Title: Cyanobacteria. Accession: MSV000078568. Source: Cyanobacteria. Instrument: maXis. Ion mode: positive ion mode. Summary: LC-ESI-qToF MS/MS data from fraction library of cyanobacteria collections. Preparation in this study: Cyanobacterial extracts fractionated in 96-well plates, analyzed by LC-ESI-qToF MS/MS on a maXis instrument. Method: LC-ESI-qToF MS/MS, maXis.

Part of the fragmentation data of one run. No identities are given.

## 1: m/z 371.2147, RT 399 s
strong (>30%): 252.104 256.143 272.136 371.219
medium (5-30%): 190.068 208.078 223.105 257.146 270.314 355.175

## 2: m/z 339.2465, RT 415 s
strong (>30%): 339.250
medium (5-30%): 140.033 157.051 166.032 184.046 223.134 276.186 284.124 337.134 337.236

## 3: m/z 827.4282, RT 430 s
strong (>30%): 425.212
medium (5-30%): 202.127 215.896 234.958 270.972 289.208 426.219 427.218 428.214 444.833

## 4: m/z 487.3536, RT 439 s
strong (>30%): 487.357
medium (5-30%): 137.021 152.056 192.912 226.084 363.160 428.165 446.005 454.031 461.213

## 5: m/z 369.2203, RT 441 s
strong (>30%): 181.084
medium (5-30%): 155.065 164.115 182.083 183.089 197.052 199.073 208.078 211.128 327.227

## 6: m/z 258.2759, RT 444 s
strong (>30%): 258.279
medium (5-30%): 105.065 107.967 164.985 178.985 180.014 230.187 253.149 255.179 256.133

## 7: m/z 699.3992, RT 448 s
strong (>30%): 181.085 271.092 353.173 354.175
medium (5-30%): 211.130 226.951 288.929 369.148 369.225 370.223

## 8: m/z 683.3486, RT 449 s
strong (>30%): 271.094 353.172
medium (5-30%): 181.082 183.100 189.016 195.131 272.097 354.176 355.246
weak (<5%): 349.232

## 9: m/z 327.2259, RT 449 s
strong (>30%): 327.227
medium (5-30%): 149.023 167.034 168.044 201.062 223.099 273.059 288.177 289.218 294.276

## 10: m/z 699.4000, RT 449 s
strong (>30%): 353.172
medium (5-30%): 181.084 189.013 211.129 226.955 253.137 271.091 354.175 369.152 369.222

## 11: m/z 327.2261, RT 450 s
strong (>30%): 327.227
medium (5-30%): 149.027 185.042 200.118 208.167 223.099 227.094 287.313 303.182 325.217

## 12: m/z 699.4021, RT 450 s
strong (>30%): 181.084 353.172 354.175
medium (5-30%): 164.120 182.086 189.016 211.134 271.094 369.223 370.224

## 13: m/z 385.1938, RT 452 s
strong (>30%): 197.057 271.094
medium (5-30%): 138.043 169.085 171.042 198.063 199.055 251.048 326.227 383.276

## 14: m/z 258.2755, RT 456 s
strong (>30%): 256.263 258.279
medium (5-30%): 120.995 149.065 164.990 171.044 176.078 180.088 185.982 255.176

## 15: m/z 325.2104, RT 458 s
strong (>30%): 164.122 193.119 203.999 210.101 213.781 235.202 268.175 275.198 323.133 323.222

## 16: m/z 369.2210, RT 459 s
strong (>30%): 155.068 181.084 213.053 367.281
medium (5-30%): 183.094 194.128 199.065 223.128 255.121 327.231

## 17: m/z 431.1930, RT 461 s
strong (>30%): 326.126 431.198
medium (5-30%): 183.100 219.102 226.949 228.123 327.131 347.127 382.234 429.332

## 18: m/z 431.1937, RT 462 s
strong (>30%): 326.126 431.198
medium (5-30%): 226.952 249.115 311.105 325.121 327.131 344.141 353.166 429.250

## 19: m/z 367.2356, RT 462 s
strong (>30%): 367.237
medium (5-30%): 181.085 184.884 199.097 238.120 268.116 305.257 323.262 325.216 365.195

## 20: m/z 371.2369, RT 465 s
strong (>30%): 181.083 183.100
medium (5-30%): 122.067 155.069 157.049 184.104 197.059 199.070 211.131 255.117

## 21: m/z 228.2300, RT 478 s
strong (>30%): 228.231
medium (5-30%): 90.980 114.956 117.939 128.950 155.923 175.121 181.944 185.093 210.225

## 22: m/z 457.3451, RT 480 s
strong (>30%): 457.348
medium (5-30%): 105.069 153.086 211.925 252.143 322.157 336.158 354.961 396.244 423.255

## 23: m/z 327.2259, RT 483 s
strong (>30%): 327.229
medium (5-30%): 176.118 186.055 233.013 234.105 247.181 265.149 309.283 325.208 325.273

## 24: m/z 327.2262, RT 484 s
strong (>30%): 327.230
weak (<5%): 220.907 226.111 268.279 284.164 285.171 288.308 296.681 324.655 325.270

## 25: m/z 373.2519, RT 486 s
strong (>30%): 183.098
medium (5-30%): 137.098 155.068 181.083 184.099 201.108 257.137 265.117 371.160 371.276

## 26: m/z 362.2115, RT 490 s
strong (>30%): 344.205 362.215
medium (5-30%): 137.030 178.067 216.096 220.112 226.952 278.038 345.203 346.201

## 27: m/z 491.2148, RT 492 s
strong (>30%): 288.921 387.157 388.156 491.216
medium (5-30%): 330.186 331.260 393.214 407.143 488.297 489.395

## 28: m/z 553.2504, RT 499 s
strong (>30%): 553.258
medium (5-30%): 157.103 193.096 265.105 267.110 351.162 395.259 419.180 551.313 551.362

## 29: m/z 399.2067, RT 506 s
strong (>30%): 399.209
medium (5-30%): 323.250
weak (<5%): 141.017 152.075 197.060 235.208 262.911 273.145 341.135 397.289

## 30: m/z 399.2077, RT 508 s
strong (>30%): 399.211
weak (<5%): 156.139 323.253 397.293

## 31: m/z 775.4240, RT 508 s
strong (>30%): 399.210
medium (5-30%): 400.212 401.206
weak (<5%): 156.143 230.927 236.082 244.080 260.853 263.900 341.853

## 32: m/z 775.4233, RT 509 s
strong (>30%): 399.211
medium (5-30%): 226.954 400.213 401.209 621.358
weak (<5%): 370.360 378.237 514.319 591.286 681.741

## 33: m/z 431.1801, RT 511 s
strong (>30%): 226.954 431.184
medium (5-30%): 158.962 252.168 329.175 332.183 361.319 378.760 418.225 428.243

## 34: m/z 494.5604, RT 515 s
strong (>30%): 494.564
medium (5-30%): 153.060 179.071 208.138 226.954 260.111 281.139 288.924 475.304 491.313

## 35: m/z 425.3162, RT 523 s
strong (>30%): 220.934 365.302 366.306
medium (5-30%): 234.198 251.198 252.207 266.221 267.129 281.146 365.951

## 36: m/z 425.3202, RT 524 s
strong (>30%): 251.196 365.301
medium (5-30%): 182.090 193.961 235.194 252.201 281.211 296.191 325.232 366.305

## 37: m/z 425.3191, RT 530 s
strong (>30%): 234.194 363.284 365.301 366.305
medium (5-30%): 235.198 249.177 251.191 267.222 288.921 325.236

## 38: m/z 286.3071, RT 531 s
strong (>30%): 284.295 286.310
weak (<5%): 111.120 158.153 200.202 206.027 220.932 228.105 238.950 241.136

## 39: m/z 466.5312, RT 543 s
strong (>30%): 466.533
medium (5-30%): 138.954 181.086 197.077 204.111 265.146 306.208 307.165 307.188 308.217

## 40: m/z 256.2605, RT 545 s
strong (>30%): 256.264
weak (<5%): 95.091 122.035 123.130 161.021 182.196 196.148 205.206 238.253 246.174

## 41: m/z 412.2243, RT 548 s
strong (>30%): 412.226
medium (5-30%): 95.049 163.111 193.118 207.136 208.147 221.114 234.177 248.164 297.151

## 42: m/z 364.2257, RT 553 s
strong (>30%): 364.230
medium (5-30%): 148.072 158.963 163.043 165.026 198.923 226.952 318.228 346.213 362.244

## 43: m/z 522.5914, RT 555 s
strong (>30%): 522.593
medium (5-30%): 142.083 192.083 308.188 335.134 392.180 462.367 508.006 513.312 520.597

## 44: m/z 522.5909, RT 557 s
strong (>30%): 522.598
medium (5-30%): 90.982 180.083 219.101 252.877 262.090 270.312 385.216 486.932 520.592

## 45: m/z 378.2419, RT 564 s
strong (>30%): 360.234 361.239 378.245
medium (5-30%): 195.127 218.162 322.854 344.205 345.208 362.230 376.232

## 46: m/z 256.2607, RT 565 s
strong (>30%): 256.263
medium (5-30%): 142.099 155.084 169.129 169.852 212.065 214.145 224.107 233.043 242.054

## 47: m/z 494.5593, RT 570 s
strong (>30%): 494.564
medium (5-30%): 166.066 185.058 205.109 219.065 226.953 288.919 418.375 458.272 493.051

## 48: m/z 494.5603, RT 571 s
strong (>30%): 494.566
medium (5-30%): 137.056 226.952 242.274 288.923 424.914 492.546
weak (<5%): 158.962 246.252 372.177

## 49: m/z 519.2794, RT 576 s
strong (>30%): 435.192 436.206 519.286
medium (5-30%): 177.088 223.134 277.140 301.172 350.894 436.182 517.394

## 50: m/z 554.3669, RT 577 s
strong (>30%): 554.372
medium (5-30%): 353.174 537.012 543.879 551.360 551.821
weak (<5%): 154.157 161.095 507.119 524.866

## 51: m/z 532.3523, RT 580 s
strong (>30%): 532.357
medium (5-30%): 125.001 126.884 220.934 226.949 355.344 515.299 529.365 529.835 530.532

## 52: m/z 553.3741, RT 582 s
strong (>30%): 553.381
medium (5-30%): 179.104 214.159 277.144 420.873 506.509 537.011 551.356 551.394 551.622

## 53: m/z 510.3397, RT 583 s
strong (>30%): 508.581 510.345
medium (5-30%): 158.967 226.950 256.306 442.909 446.930 456.774 489.799 499.871

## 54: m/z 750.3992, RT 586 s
strong (>30%): 709.377 710.384 711.385
medium (5-30%): 226.949 521.223 653.314 694.340 695.356 712.385 750.402

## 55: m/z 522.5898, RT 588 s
strong (>30%): 522.597
medium (5-30%): 320.854 388.843 421.218 488.330
weak (<5%): 182.893 219.101 250.090 288.163 342.265

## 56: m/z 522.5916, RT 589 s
strong (>30%): 522.597
medium (5-30%): 163.119 191.241 196.079 220.107 225.050 270.310 365.188 405.142 520.582

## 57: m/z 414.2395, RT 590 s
strong (>30%): 414.242
weak (<5%): 134.097 221.014 243.087 245.766 368.737 380.221 390.228 411.471 412.065

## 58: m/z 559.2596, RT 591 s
strong (>30%): 355.107 356.110
medium (5-30%): 176.914 195.130 226.957 357.109 423.725 444.181 446.203 503.080

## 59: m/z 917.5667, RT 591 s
strong (>30%): 226.949 392.257 522.596 917.577
medium (5-30%): 148.987 352.178 494.572 523.605 579.264 639.292

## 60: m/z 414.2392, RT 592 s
strong (>30%): 414.243
medium (5-30%): 411.478 412.477
weak (<5%): 199.063 298.301 304.267 339.223 371.172 374.093 411.348

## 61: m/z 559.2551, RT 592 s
strong (>30%): 355.109 444.181
medium (5-30%): 226.946 233.010 288.920 356.110 393.877 445.158 445.188 446.188

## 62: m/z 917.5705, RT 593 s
strong (>30%): 226.946 522.597 523.595 552.279 565.254 579.258 639.279 641.288 677.973 789.986

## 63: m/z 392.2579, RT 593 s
strong (>30%): 374.249 375.249 392.262
medium (5-30%): 158.965 178.067 181.084 218.094 358.216 376.246 390.245

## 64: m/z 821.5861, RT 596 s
strong (>30%): 226.952 821.594
medium (5-30%): 292.055 310.113 310.910 377.251 438.272 552.322 567.869 704.322

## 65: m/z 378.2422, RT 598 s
strong (>30%): 346.220 378.247
medium (5-30%): 158.959 178.067 206.063 207.066 295.729 318.214 347.222 376.327

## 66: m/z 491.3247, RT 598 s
strong (>30%): 185.044 277.176 311.872 346.257 425.132 435.817 453.793 488.831 489.322 489.387

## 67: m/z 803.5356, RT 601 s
strong (>30%): 413.265
medium (5-30%): 301.141 414.269 415.272
weak (<5%): 189.017

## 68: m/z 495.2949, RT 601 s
strong (>30%): 495.300
medium (5-30%): 226.952 270.314 288.919 362.929 485.887
weak (<5%): 203.908 285.178 433.330 492.189

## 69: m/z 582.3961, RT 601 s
strong (>30%): 582.404
medium (5-30%): 183.065 214.087 226.958 272.212 365.205 414.274 445.955 579.542 580.409

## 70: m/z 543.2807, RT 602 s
strong (>30%): 339.136
medium (5-30%): 340.140 428.213 429.212
weak (<5%): 304.149 319.166 333.146 341.132 413.267 540.863

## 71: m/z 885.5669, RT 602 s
strong (>30%): 413.266 494.564 495.297
medium (5-30%): 175.068 226.947 278.185 365.211 414.268 495.570 496.309

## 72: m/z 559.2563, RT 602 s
strong (>30%): 355.111
medium (5-30%): 356.113 357.110 444.185 445.188
weak (<5%): 358.110 446.190 559.261

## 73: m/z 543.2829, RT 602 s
strong (>30%): 339.136
medium (5-30%): 340.140 341.141 428.211 429.217
weak (<5%): 333.146 543.284

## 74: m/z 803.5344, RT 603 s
strong (>30%): 413.266
medium (5-30%): 226.952 301.137 410.473 414.271 415.271 543.294
weak (<5%): 407.433 430.917 671.904

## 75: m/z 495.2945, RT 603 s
strong (>30%): 226.950 495.301
medium (5-30%): 158.965 232.099 288.925 362.927 492.306 492.543 493.378 493.541

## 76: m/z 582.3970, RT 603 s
strong (>30%): 582.401
medium (5-30%): 241.909 301.213 428.919 571.924
weak (<5%): 251.180 290.173 446.904 511.340 534.548

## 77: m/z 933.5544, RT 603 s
strong (>30%): 339.135 340.139 428.213 543.289 544.292
medium (5-30%): 226.952 413.268 429.214 545.295 546.299

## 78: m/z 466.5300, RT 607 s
strong (>30%): 466.531
medium (5-30%): 153.025 181.081 182.896 193.122 311.875 410.149 463.789 464.394 464.780

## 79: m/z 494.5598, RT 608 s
strong (>30%): 494.564
medium (5-30%): 226.951 277.181 454.782 492.548
weak (<5%): 153.059 279.153 294.938 381.289 430.903

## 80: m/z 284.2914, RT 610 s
strong (>30%): 284.295
weak (<5%): 76.035 93.070 135.048 150.131 218.918 218.947 234.900 247.278 282.210

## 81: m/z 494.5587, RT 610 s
strong (>30%): 494.564
medium (5-30%): 70.894 176.118 226.948 242.274 288.914 291.163 329.244 357.170 462.290

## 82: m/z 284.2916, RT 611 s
strong (>30%): 284.295
weak (<5%): 164.186 194.871 209.998 227.268 233.904 240.157 244.261 278.247 282.275

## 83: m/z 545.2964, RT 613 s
strong (>30%): 339.135
medium (5-30%): 306.890 337.150 340.139 341.139 428.210 429.206 543.192 545.301
weak (<5%): 206.846

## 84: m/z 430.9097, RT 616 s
strong (>30%): 226.951
medium (5-30%): 158.961 252.871 285.104 352.245 362.921 364.987 365.025 429.316 429.372

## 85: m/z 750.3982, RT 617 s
strong (>30%): 709.380 710.383 711.380
medium (5-30%): 226.949 712.381
weak (<5%): 158.968 693.349 695.351 713.382 750.400

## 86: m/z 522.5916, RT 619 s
strong (>30%): 522.593
medium (5-30%): 184.892 226.956 252.874 320.867 456.849 490.319
weak (<5%): 264.165 307.120 515.796

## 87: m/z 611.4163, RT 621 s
strong (>30%): 611.422
medium (5-30%): 115.110 226.952 243.177
weak (<5%): 200.870 330.737 336.931 500.294 582.908 609.070

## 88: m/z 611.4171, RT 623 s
strong (>30%): 611.423
weak (<5%): 200.946 226.945 237.153 498.305 582.396 608.940 609.086 609.400 609.448

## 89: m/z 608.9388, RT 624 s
strong (>30%): 208.067 214.153 246.837 273.178 501.563 546.793 570.418 576.385 578.340 608.937

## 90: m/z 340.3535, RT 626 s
strong (>30%): 340.357
medium (5-30%): 137.133 146.843 198.191 321.323 338.341
weak (<5%): 191.896 240.920 273.172 338.111

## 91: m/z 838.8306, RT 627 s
strong (>30%): 226.952 430.911 498.903 566.884 702.864
medium (5-30%): 158.963 294.938 362.928 431.913 634.878

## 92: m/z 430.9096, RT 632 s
strong (>30%): 226.951 428.424
medium (5-30%): 158.962 227.956
weak (<5%): 274.253 299.158 320.862 428.303 429.250 429.321

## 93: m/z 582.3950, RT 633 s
strong (>30%): 582.401
medium (5-30%): 139.073 164.119 181.084 226.950 253.143 313.184 378.899 430.912 446.889

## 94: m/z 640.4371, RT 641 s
strong (>30%): 640.443
medium (5-30%): 132.986 137.107 226.952 289.019 311.287 431.201 442.880 611.407 633.211

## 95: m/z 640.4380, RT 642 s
strong (>30%): 640.444
medium (5-30%): 283.267 507.128
weak (<5%): 272.197 307.145 320.196 371.159 449.383 610.036 638.472

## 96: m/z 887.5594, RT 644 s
strong (>30%): 226.951 591.258 887.570
medium (5-30%): 430.915 531.243 549.250 559.238 592.258 609.273 869.560

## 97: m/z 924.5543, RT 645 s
strong (>30%): 922.010
medium (5-30%): 158.963 226.953 242.919 537.224 538.224 580.266 647.257 922.103 923.012

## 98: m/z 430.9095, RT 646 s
strong (>30%): 226.952
medium (5-30%): 158.963 252.874 320.865 362.920 428.422
weak (<5%): 114.965 294.941 423.225 429.317

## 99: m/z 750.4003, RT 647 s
strong (>30%): 709.380 710.385 711.381
medium (5-30%): 158.965 362.922 693.343 712.380 713.384 746.844
weak (<5%): 566.878

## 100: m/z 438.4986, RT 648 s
strong (>30%): 438.503
medium (5-30%): 371.161
weak (<5%): 159.827 214.250 286.288 346.787 361.346 369.143 373.157 392.733

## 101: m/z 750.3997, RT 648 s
strong (>30%): 709.380 710.383 711.379
medium (5-30%): 362.928 430.915 653.299 693.350 695.349 712.378 713.377

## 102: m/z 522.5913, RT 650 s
strong (>30%): 522.597
medium (5-30%): 184.889 270.313 456.830 461.354 520.578
weak (<5%): 265.295 332.266 363.291 421.291

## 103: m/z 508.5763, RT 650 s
strong (>30%): 508.580
medium (5-30%): 158.973 226.949 227.124 306.894 306.939 446.413 467.409 486.840 505.540

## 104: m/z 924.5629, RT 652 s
strong (>30%): 226.952 922.012 923.018
medium (5-30%): 158.966 430.902 499.902 537.226 645.267 646.273 924.577

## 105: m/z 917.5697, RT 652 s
strong (>30%): 579.260 607.252 639.278 917.574
medium (5-30%): 226.950 503.245 552.276 565.240 580.260 640.283

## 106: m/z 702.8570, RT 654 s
strong (>30%): 158.963 226.952 430.914
medium (5-30%): 294.943 362.924 431.919 494.560 498.899 566.892 634.879

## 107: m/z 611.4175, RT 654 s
strong (>30%): 611.421
medium (5-30%): 158.964 226.953 277.169 283.326 311.288 336.927 362.929 576.386 582.404

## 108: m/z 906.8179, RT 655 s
strong (>30%): 226.950 537.221 555.233 581.214 631.251
medium (5-30%): 538.222 556.235 587.260 634.882 770.847

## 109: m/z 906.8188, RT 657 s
strong (>30%): 226.951 537.221 538.229 555.237 581.216 631.251 632.261
medium (5-30%): 362.925 587.261 634.878

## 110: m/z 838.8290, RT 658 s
strong (>30%): 226.951 566.888 702.860
medium (5-30%): 158.963 228.969 362.925 371.149 430.912 498.896 634.878

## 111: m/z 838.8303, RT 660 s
strong (>30%): 226.951 430.912
medium (5-30%): 151.149 158.964 227.956 362.922 566.889 634.879 702.865 770.858

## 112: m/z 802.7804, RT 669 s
strong (>30%): 226.950
medium (5-30%): 158.962 294.932 362.930 430.913 432.903 498.898 566.897 634.887 675.975

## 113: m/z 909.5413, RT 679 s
strong (>30%): 226.951 631.252 909.550
medium (5-30%): 362.925 537.223 555.237 556.244 581.211 634.874 770.863

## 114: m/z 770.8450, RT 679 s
strong (>30%): 158.964 226.950 430.912 498.900
medium (5-30%): 195.135 227.950 362.926 432.915 566.883 634.873

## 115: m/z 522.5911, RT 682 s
strong (>30%): 522.595
medium (5-30%): 270.313
weak (<5%): 184.887 226.944 312.332 320.867 344.792 388.856 480.513 520.581

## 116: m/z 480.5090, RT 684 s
strong (>30%): 480.510
medium (5-30%): 158.957 211.254 228.234 243.947 292.926 299.321 343.127 413.278 446.287

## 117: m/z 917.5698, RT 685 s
strong (>30%): 917.578
medium (5-30%): 226.949 503.241 552.269 565.242 579.259 580.262 607.252 639.282 640.286

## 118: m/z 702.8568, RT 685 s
strong (>30%): 226.951 430.912 698.985 699.489
medium (5-30%): 158.963 227.960 362.927 498.896 500.892 566.888
